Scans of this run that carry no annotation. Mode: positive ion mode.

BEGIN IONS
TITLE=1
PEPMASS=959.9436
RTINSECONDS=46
159.0363 41
161.1718 41
176.9584 61
540.7666 69
596.7144 87
624.3201 61
692.5309 50
699.6564 81
782.9375 100
783.1769 33
786.7010 24
829.6008 69
845.4921 30
846.9684 63
857.9918 39
875.5230 48
876.8014 46
888.8649 93
912.9144 57
925.6226 41
929.9146 24
951.2289 33
END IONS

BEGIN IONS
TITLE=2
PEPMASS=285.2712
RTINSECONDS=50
135.1105 81
220.9157 67
245.0682 90
257.2468 100
260.0397 96
END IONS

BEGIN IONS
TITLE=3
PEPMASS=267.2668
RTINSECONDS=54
131.0923 17
136.0583 46
265.1028 100
265.1320 12
265.1547 11
END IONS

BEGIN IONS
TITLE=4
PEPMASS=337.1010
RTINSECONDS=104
131.0036 100
168.0510 98
203.1658 55
223.0836 43
238.8644 55
275.9807 45
276.0038 58
297.0012 20
298.9113 31
END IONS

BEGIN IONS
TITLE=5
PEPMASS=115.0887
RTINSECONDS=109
84.3417 52
88.7326 76
115.0920 100
END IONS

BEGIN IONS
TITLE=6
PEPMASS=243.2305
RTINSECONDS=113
103.0735 52
113.0218 100
203.0354 84
204.9655 76
219.2035 64
241.1429 60
END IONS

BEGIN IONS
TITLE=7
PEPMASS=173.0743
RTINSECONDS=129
95.0485 35
110.1520 53
114.9404 39
116.9764 35
130.0054 100
158.0048 33
171.0674 43
END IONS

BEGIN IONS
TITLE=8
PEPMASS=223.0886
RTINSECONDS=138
112.0358 88
135.1014 94
137.0935 84
141.9597 75
152.9493 37
162.0222 100
166.9536 92
176.9799 67
177.0144 94
182.9578 51
194.9751 65
207.1453 65
217.8618 88
220.1681 33
221.0786 86
END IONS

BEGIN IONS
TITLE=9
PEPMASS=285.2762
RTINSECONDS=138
125.0966 7
150.0708 25
171.0649 29
205.9983 22
208.0630 26
209.0776 25
223.1311 27
241.0718 30
243.2305 17
247.2417 28
268.1579 26
270.0025 19
283.1515 100
283.2589 27
285.2751 22
END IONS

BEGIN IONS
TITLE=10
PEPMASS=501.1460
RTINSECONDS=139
169.0483 61
170.7865 96
181.0139 78
181.0514 96
249.8998 96
294.6836 22
294.8306 24
335.9469 22
443.1703 63
444.2729 43
444.5078 100
499.1377 87
END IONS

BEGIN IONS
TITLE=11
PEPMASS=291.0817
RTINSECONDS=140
123.0548 52
139.0398 100
144.1043 33
145.0112 35
163.0397 39
165.0535 33
169.0509 61
171.8833 40
177.9557 49
181.0515 34
209.0632 40
212.9720 42
215.1121 30
229.0865 33
234.8671 28
238.9628 29
245.0871 33
247.0665 27
276.1460 27
279.1306 55
289.1410 45
289.2019 33
END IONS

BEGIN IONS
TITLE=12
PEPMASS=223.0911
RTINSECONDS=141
143.9992 82
153.0231 42
161.0989 82
182.9928 100
223.0948 93
END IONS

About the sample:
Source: Homo sapiens
Mass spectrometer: maXis
Preparation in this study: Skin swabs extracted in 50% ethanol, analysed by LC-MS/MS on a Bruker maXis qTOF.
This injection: time: day 1; material: facial skin swab
Dataset: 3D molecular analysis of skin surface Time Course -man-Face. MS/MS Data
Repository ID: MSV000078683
